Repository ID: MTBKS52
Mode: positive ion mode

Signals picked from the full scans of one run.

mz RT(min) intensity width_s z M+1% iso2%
1126.771 17.66 2.2e1 4 - - -
443.340 17.66 2.0e1 3 - - -
977.760 17.66 1.6e1 10 - - -
556.559 17.66 5.8e1 6 - - -
1246.764 17.66 5.1e1 6 - - -
740.706 17.66 2.9e1 4 - - -
708.511 17.66 2.7e1 4 - - -
514.541 17.66 1.9e1 4 - - -
991.815 17.66 1.7e1 7 - - -
595.588 17.67 7.0e1 8 - - -
1178.781 17.67 6.2e1 6 - - -
469.921 17.67 5.6e1 12 - - -
649.630 17.67 5.2e1 5 - - -
537.917 17.67 3.6e1 7 - - -
542.560 17.67 3.1e1 5 - - -
1149.787 17.67 2.9e1 6 - - -
787.833 17.67 2.1e1 6 - - -
1518.706 17.67 1.9e1 9 - - -
524.519 17.68 6.4e1 6 - - -
553.547 17.68 5.5e1 4 - - -
561.512 17.68 4.8e1 11 - - -
1382.742 17.68 4.1e1 5 - - -
519.459 17.68 3.2e1 9 - - -
493.448 17.68 1.8e1 3 - - -
718.711 17.69 4.7e1 5 - - -
625.639 17.69 4.2e1 7 - - -
732.724 17.69 4.2e1 4 - - -
613.527 17.69 4.0e1 3 - - -
1278.711 17.69 2.8e1 5 - - -
724.662 17.69 2.7e1 4 - - -
482.458 17.69 2.6e1 5 - - -
1353.763 17.69 2.2e1 4 - - -
1181.753 17.69 1.4e1 5 - - -
702.679 17.70 6.1e1 12 - - -
677.668 17.70 4.9e1 4 - - -
673.888 17.70 4.9e1 12 - - -
605.892 17.70 4.8e1 7 - - -
684.645 17.70 4.5e1 5 - - -
714.677 17.70 4.5e1 9 - - -
533.486 17.70 3.7e1 6 - - -
569.586 17.70 3.4e1 5 - - -
615.557 17.71 5.9e1 9 - - -
734.766 17.71 5.1e1 3 - - -
809.854 17.71 4.9e1 6 - - -
741.868 17.71 4.4e1 13 - - -
877.841 17.71 4.3e1 11 - - -
870.783 17.71 4.2e1 6 - - -
669.606 17.71 2.5e1 5 - - -
1058.773 17.71 1.8e1 6 - - -
617.567 17.72 6.3e1 5 - - -
631.577 17.72 6.1e1 4 - - -
532.473 17.72 4.9e1 4 - - -
506.473 17.72 3.7e1 6 - - -
685.635 17.72 3.5e1 8 - - -
1081.828 17.72 2.9e1 4 - - -
500.498 17.72 2.2e1 6 - - -
393.295 17.72 2.1e1 3 - - -
582.857 17.72 1.6e1 5 - - -
546.495 17.72 5.5e1 10 - - -
496.482 17.72 5.3e1 13 - - -
689.675 17.72 4.6e1 6 - - -
547.486 17.72 4.5e1 11 - - -
537.517 17.72 4.4e1 7 - - -
541.546 17.72 3.7e1 7 - - -
242.924 17.72 3.0e1 7 - - -
446.886 17.72 2.9e1 8 - - -
536.871 17.72 1.3e1 5 - - -
623.626 17.73 6.9e1 5 - - -
627.555 17.73 4.4e1 3 - - -
626.649 17.73 3.6e1 5 - - -
938.771 17.73 3.5e1 5 - - -
744.719 17.73 3.5e1 5 - - -
721.732 17.73 2.8e1 4 - - -
1346.680 17.73 2.1e1 4 - - -
738.702 17.73 2.1e1 6 - - -
515.423 17.73 1.9e1 3 - - -
462.849 17.73 1.7e1 6 - - -
515.878 17.73 1.4e1 4 - - -
621.606 17.74 6.9e1 5 - - -
633.607 17.74 6.5e1 7 - - -
601.543 17.74 6.3e1 11 - - -
572.514 17.74 6.1e1 25 - - -
656.599 17.74 5.9e1 8 - - -
611.620 17.74 5.2e1 4 - - -
629.580 17.74 5.1e1 5 - - -
549.501 17.74 4.8e1 5 - - -
401.941 17.74 4.7e1 3 - - -
406.325 17.74 4.4e1 10 - - -
625.528 17.74 3.4e1 5 - - -
710.659 17.74 3.3e1 4 - - -
504.449 17.74 3.2e1 9 - - -
530.471 17.74 3.2e1 6 - - -
338.344 17.74 2.7e1 5 - - -
464.421 17.74 2.1e1 3 - - -
553.553 17.75 5.8e1 6 - - -
645.604 17.75 5.4e1 6 - - -
1110.783 17.75 4.8e1 4 - - -
659.621 17.75 4.7e1 5 - - -
573.506 17.75 4.1e1 6 - - -
518.478 17.75 3.8e1 7 - - -
537.900 17.75 3.7e1 4 - - -
523.491 17.75 3.7e1 4 - - -
505.437 17.75 2.8e1 8 - - -
503.426 17.75 2.0e1 4 - - -
923.797 17.75 1.7e1 4 - - -
670.616 17.76 6.1e1 3 - - -
575.521 17.76 5.7e1 4 - - -
686.654 17.76 5.5e1 12 - - -
698.653 17.76 5.3e1 6 - - -
520.480 17.76 5.2e1 11 - - -
535.487 17.76 5.1e1 6 - - -
587.514 17.76 4.8e1 5 - - -
555.555 17.76 4.1e1 3 - - -
673.629 17.76 3.8e1 9 - - -
722.752 17.76 3.6e1 5 - - -
105.954 17.76 2.9e1 7 - - -
326.875 17.76 2.7e1 6 - - -
659.608 17.77 4.9e1 5 - - -
514.527 17.77 3.7e1 4 - - -
528.538 17.77 3.5e1 7 - - -
447.901 17.77 2.1e1 4 - - -
709.518 17.77 1.3e1 4 - - -
614.558 17.77 7.0e1 6 - - -
526.528 17.77 6.8e1 11 - - -
565.549 17.77 6.7e1 8 - - -
600.542 17.77 5.8e1 11 - - -
508.482 17.77 5.5e1 6 - - -
680.692 17.77 4.8e1 4 - - -
675.661 17.77 4.8e1 8 - - -
542.559 17.77 4.0e1 4 - - -
719.721 17.77 3.8e1 4 - - -
535.500 17.77 3.7e1 4 - - -
682.611 17.77 3.6e1 6 - - -
705.696 17.77 3.5e1 3 - - -
422.339 17.77 2.9e1 4 - - -
760.768 17.77 2.7e1 4 - - -
466.430 17.77 2.3e1 5 - - -
631.593 17.78 6.5e1 4 - - -
385.287 17.78 2.4e1 5 - - -
692.696 17.79 6.7e1 3 - - -
716.700 17.79 4.2e1 3 - - -
507.459 17.79 2.8e1 5 - - -
730.708 17.80 4.6e1 4 - - -
103.507 17.82 6.5e1 2 - - -
192.979 17.82 6.2e1 3 - - -
417.816 17.82 5.9e1 4 - - -
107.961 17.82 5.5e1 2 - - -
314.889 17.82 4.8e1 3 - - -
488.826 17.82 3.8e1 3 - - -
375.790 17.83 5.4e1 3 - - -
108.960 17.83 2.7e1 4 - - -
239.891 17.83 5.3e1 6 - - -
229.860 17.83 2.1e1 4 - - -
420.789 17.84 6.5e1 5 - - -
243.882 17.84 5.9e1 4 - - -
259.881 17.84 5.7e1 3 - - -
403.808 17.85 2.0e1 4 - - -
110.520 17.86 4.3e1 10 - - -
298.896 17.87 1.7e1 3 - - -
114.969 17.88 6.7e1 6 - - -
213.889 17.88 6.4e1 4 - - -
358.812 17.88 4.5e1 3 - - -
277.867 17.88 2.8e1 3 - - -
170.971 17.88 2.0e1 6 - - -
176.965 17.89 2.6e1 3 - - -
110.962 17.89 1.2e1 3 - - -
160.965 17.90 2.9e1 5 - - -
479.705 17.90 1.5e1 4 - - -
156.969 17.91 5.7e1 13 - - -
370.832 17.91 2.6e1 3 - - -
127.970 17.91 2.6e1 10 - - -
112.519 17.91 1.2e1 2 - - -
151.983 17.91 1.2e1 5 - - -
112.959 17.92 7.0e1 13 - - -
408.786 17.92 6.6e1 4 - - -
299.899 17.92 5.5e1 4 - - -
512.826 17.92 3.5e1 3 - - -
117.937 17.93 3.3e1 17 - - -
109.021 17.93 3.2e1 6 - - -
263.868 17.93 2.9e1 5 - - -
108.965 17.93 1.8e1 4 - - -
139.962 17.94 6.8e1 9 - - -
126.961 17.94 3.5e1 6 - - -
180.990 17.94 2.2e1 4 - - -
291.861 17.94 2.2e1 4 - - -
145.977 17.94 1.6e1 3 - - -
148.471 17.94 1.5e1 13 - - -
431.760 17.94 1.3e1 4 - - -
131.974 17.95 2.9e1 10 - - -
538.704 17.95 1.3e1 7 - - -
186.418 17.95 1.2e1 4 - - -
184.977 17.96 5.2e1 8 - - -
310.846 17.96 5.1e1 5 - - -
453.771 17.96 2.6e1 6 - - -
125.471 17.96 2.1e1 6 - - -
134.478 17.96 2.1e1 9 - - -
572.667 17.96 1.9e1 6 - - -
414.745 17.97 6.5e1 12 - - -
210.924 17.97 5.6e1 4 - - -
463.761 17.97 1.6e1 4 - - -
185.960 17.98 5.5e1 4 - - -
155.986 17.98 3.2e1 11 - - -
144.936 17.98 1.7e1 7 - - -
122.964 17.98 1.6e1 5 - - -
129.956 17.98 1.2e1 3 - - -
231.905 17.98 1.2e1 5 - - -
224.415 17.98 1.1e1 4 - - -
185.963 17.99 5.9e1 8 - - -
223.907 17.99 3.9e1 5 - - -
249.393 17.99 2.3e1 5 2 35 -
277.866 17.99 1.3e1 6 - - -
261.906 17.99 2.0e1 3 - - -
608.654 18.00 1.1e1 4 - - -
369.747 18.00 1.1e1 3 - - -
386.834 18.01 5.3e1 6 - - -
110.518 18.01 3.1e1 5 - - -
103.960 18.01 2.2e1 3 - - -
235.940 18.01 2.1e1 2 - - -
136.460 18.01 1.6e1 14 - - -
695.579 18.01 1.4e1 3 - - -
138.985 18.01 1.4e1 5 - - -
165.447 18.02 6.7e1 13 2 17 -
531.753 18.02 2.4e1 8 - - -
171.994 18.03 5.8e1 8 - - -
144.986 18.03 3.2e1 5 - - -
180.997 18.03 1.5e1 4 - - -
411.779 18.03 1.4e1 6 - - -
121.963 18.03 1.1e1 5 - - -
305.870 18.04 5.7e1 4 - - -
133.973 18.04 2.7e1 11 - - -
249.385 18.04 2.5e1 5 - - -
490.733 18.04 2.0e1 5 - - -
174.954 18.04 1.5e1 4 - - -
412.751 18.04 1.5e1 3 - - -
194.917 18.04 1.5e1 5 - - -
301.845 18.04 1.4e1 5 - - -
332.877 18.05 3.0e1 3 - - -
375.794 18.05 1.5e1 5 - - -
145.991 18.05 1.4e1 4 - - -
648.614 18.05 1.2e1 4 - - -
556.694 18.05 1.2e1 7 - - -
126.971 18.05 2.5e1 6 - - -
146.979 18.05 2.4e1 6 - - -
256.888 18.05 2.0e1 5 - - -
488.716 18.05 1.1e1 6 - - -
259.885 18.06 3.5e1 9 - - -
145.933 18.06 3.5e1 5 - - -
173.954 18.06 1.4e1 4 - - -
218.876 18.06 1.3e1 4 - - -
129.953 18.06 1.2e1 7 - - -
466.725 18.06 1.1e1 4 - - -
187.958 18.07 1.7e1 4 - - -
527.690 18.07 1.2e1 7 - - -
115.968 18.08 5.3e1 14 - - -
363.788 18.08 3.2e1 12 - - -
398.757 18.08 1.7e1 9 - - -
140.996 18.08 1.2e1 4 - - -
109.022 18.09 1.1e1 7 - - -
145.971 18.09 1.1e1 5 - - -
144.940 18.10 2.3e1 4 - - -
131.980 18.10 1.8e1 5 - - -
110.522 18.12 2.0e1 3 - - -
183.992 18.12 1.5e1 4 - - -
112.960 18.13 4.1e1 12 - - -
408.786 18.13 3.9e1 9 - - -
410.771 18.13 3.3e1 5 - - -
304.886 18.13 2.6e1 3 - - -
144.984 18.13 2.5e1 7 - - -
211.929 18.13 1.3e1 6 - - -
288.883 18.14 1.2e1 3 - - -
385.829 18.15 3.6e1 3 - - -
306.882 18.15 1.5e1 6 - - -
115.964 18.15 4.3e1 3 - - -
415.755 18.15 1.8e1 5 - - -
294.862 18.15 1.4e1 6 - - -
103.958 18.16 1.1e1 8 - - -
276.894 18.17 2.0e1 4 - - -
332.869 18.17 1.3e1 3 - - -
153.943 18.18 1.6e1 3 - - -
143.961 18.19 4.2e1 4 - - -
115.968 18.19 3.3e1 3 - - -
125.466 18.19 1.1e1 3 - - -
275.894 18.22 2.7e1 6 - - -
256.896 18.22 1.5e1 5 - - -
117.938 18.23 3.4e1 6 - - -
338.843 18.25 4.0e1 11 - - -
145.927 18.25 3.9e1 6 - - -
241.885 18.25 2.2e1 3 - - -
149.952 18.26 2.4e1 7 - - -
236.945 18.26 1.6e1 7 - - -
184.976 18.26 1.3e1 6 - - -
146.934 18.27 1.2e1 2 - - -
144.985 18.27 1.1e1 3 - - -
139.963 18.28 4.9e1 17 - - -
111.968 18.28 4.2e1 4 - - -
310.848 18.28 3.3e1 5 - - -
171.997 18.29 1.1e1 4 - - -
131.971 18.30 1.4e1 3 - - -
131.932 18.31 1.5e1 6 - - -
385.815 18.32 1.2e1 6 - - -
135.942 18.33 1.2e1 6 - - -
131.975 18.34 1.5e1 3 - - -
143.961 18.35 3.2e1 7 - - -
118.945 18.35 3.0e1 8 - - -
114.965 18.36 3.4e1 7 - - -
115.968 18.36 2.6e1 4 - - -
107.954 18.36 1.4e1 10 - - -
131.966 18.37 1.2e1 5 - - -
338.847 18.39 3.1e1 3 - - -
414.739 18.42 2.0e1 3 - - -
100.936 18.43 1.4e1 3 - - -
263.869 18.46 2.9e1 4 - - -
338.844 18.49 2.8e1 9 - - -
241.881 18.49 2.6e1 3 - - -
263.873 18.49 2.0e1 4 - - -
135.947 18.50 2.4e1 7 - - -
258.887 18.51 4.4e1 12 - - -
128.950 18.52 5.2e1 3 - - -
163.944 18.53 1.3e1 5 - - -
142.964 18.54 3.1e1 6 - - -
128.953 18.54 6.3e1 12 - - -
145.929 18.54 3.6e1 4 - - -
210.924 18.54 1.2e1 7 - - -
146.936 18.56 2.3e1 8 - - -
195.923 18.56 1.3e1 5 - - -
234.949 18.58 1.3e1 4 - - -
117.936 18.59 4.4e1 20 - - -
100.934 18.59 2.2e1 16 - - -
408.788 18.59 1.5e1 4 - - -
114.968 18.62 2.5e1 17 - - -
159.965 18.64 2.7e1 5 - - -
145.932 18.65 4.2e1 6 - - -
139.962 18.65 3.4e1 7 - - -
118.944 18.68 6.7e1 31 - - -
142.964 18.68 2.8e1 6 - - -
146.932 18.68 1.8e1 4 - - -
142.959 18.70 2.3e1 5 - - -
408.791 18.70 1.8e1 3 - - -
149.033 18.70 1.6e1 4 - - -
159.969 18.71 2.6e1 5 - - -
263.866 18.71 1.4e1 5 1 21 -
258.885 18.72 2.8e1 5 - - -
145.930 18.76 4.1e1 5 - - -
130.969 18.76 4.9e1 8 - - -
408.812 18.77 1.1e1 5 - - -
186.958 18.84 3.5e1 6 - - -
130.968 18.85 4.3e1 10 - - -
193.924 18.85 1.6e1 4 - - -
139.963 18.86 2.0e1 12 - - -
146.941 18.88 2.5e1 5 - - -
143.961 18.91 3.6e1 19 - - -
112.955 18.91 1.1e1 8 - - -
117.936 18.92 5.3e1 4 - - -
107.953 18.92 2.5e1 18 - - -
193.921 18.92 2.1e1 3 - - -
263.862 18.92 1.7e1 5 - - -
114.071 18.93 1.1e1 3 - - -
135.946 18.94 3.9e1 26 - - -
100.934 18.94 1.8e1 4 - - -
163.942 18.96 2.2e1 4 - - -
145.934 18.98 5.9e1 16 - - -
142.962 19.01 2.1e1 9 - - -
100.933 19.01 1.9e1 13 - - -
112.959 19.01 1.2e1 7 - - -
145.930 19.05 4.2e1 7 - - -
159.967 19.11 1.9e1 5 - - -
159.961 19.15 1.3e1 8 - - -
114.973 19.17 1.1e1 4 - - -
107.951 19.19 2.2e1 25 - - -
113.965 19.23 6.4e1 14 - - -
186.958 19.25 3.5e1 11 - - -
145.933 19.26 5.1e1 10 - - -
135.947 19.27 4.4e1 10 - - -
100.930 19.29 1.4e1 7 - - -
163.943 19.35 2.4e1 7 - - -
263.868 19.36 1.1e1 4 - - -
143.962 19.36 2.8e1 9 - - -
186.962 19.40 2.7e1 5 - - -
159.971 19.47 1.3e1 6 - - -
